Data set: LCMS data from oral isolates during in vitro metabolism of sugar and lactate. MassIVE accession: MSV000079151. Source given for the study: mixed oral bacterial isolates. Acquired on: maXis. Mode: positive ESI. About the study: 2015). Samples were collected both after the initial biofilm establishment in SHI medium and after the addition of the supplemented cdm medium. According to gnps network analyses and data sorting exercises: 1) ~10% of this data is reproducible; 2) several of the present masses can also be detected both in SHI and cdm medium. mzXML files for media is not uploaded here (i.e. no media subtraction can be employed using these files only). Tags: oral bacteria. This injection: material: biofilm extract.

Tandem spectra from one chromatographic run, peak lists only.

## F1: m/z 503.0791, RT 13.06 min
```text
116.053; I=227
172.116; I=999
173.118; I=107
174.112; I=29
503.078; I=127
```

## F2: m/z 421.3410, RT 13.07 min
```text
115.087; I=111
135.008; I=20
135.080; I=20
137.068; I=36
147.122; I=25
153.025; I=23
162.944; I=20
179.009; I=22
359.206; I=23
421.340; I=999
```

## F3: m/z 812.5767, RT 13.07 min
```text
135.104; I=54
150.128; I=999
151.131; I=120
184.073; I=265
810.596; I=25
```

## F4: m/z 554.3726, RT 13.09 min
```text
109.066; I=69
181.050; I=237
199.057; I=95
446.244; I=74
494.557; I=77
551.630; I=112
552.376; I=68
552.452; I=65
552.545; I=133
554.370; I=999
```

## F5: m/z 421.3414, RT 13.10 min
```text
96.042; I=85
115.086; I=83
116.083; I=92
216.923; I=141
229.192; I=107
275.233; I=93
377.224; I=87
390.252; I=89
419.276; I=83
421.338; I=999
```

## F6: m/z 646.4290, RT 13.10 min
```text
234.149; I=191
246.149; I=132
256.127; I=126
292.159; I=168
302.139; I=176
320.146; I=127
584.389; I=130
586.401; I=162
644.410; I=999
646.428; I=822
```

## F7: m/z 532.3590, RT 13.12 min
```text
150.089; I=48
158.967; I=46
200.950; I=46
351.177; I=73
362.929; I=42
477.307; I=53
493.323; I=41
530.450; I=46
530.481; I=80
532.356; I=999
```

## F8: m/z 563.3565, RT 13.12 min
```text
153.088; I=123
208.129; I=119
362.941; I=123
396.145; I=141
448.272; I=163
532.366; I=139
560.389; I=625
560.502; I=248
561.394; I=468
563.355; I=999
```

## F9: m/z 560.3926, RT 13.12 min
```text
135.078; I=48
150.127; I=63
181.123; I=51
208.131; I=66
396.143; I=107
446.257; I=74
447.254; I=77
558.375; I=999
558.493; I=64
560.388; I=462
```

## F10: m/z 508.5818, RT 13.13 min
```text
166.091; I=30
172.113; I=29
255.070; I=29
256.300; I=45
273.940; I=33
302.980; I=36
306.917; I=41
466.345; I=32
506.467; I=44
508.579; I=999
```

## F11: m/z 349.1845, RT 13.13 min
```text
184.071; I=113
238.902; I=44
240.239; I=28
264.268; I=34
311.295; I=26
347.224; I=25
347.288; I=33
349.182; I=999
```

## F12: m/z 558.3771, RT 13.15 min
```text
163.155; I=91
234.114; I=139
334.125; I=140
335.124; I=95
388.245; I=141
390.191; I=140
446.250; I=159
500.369; I=112
556.472; I=112
558.373; I=999
```
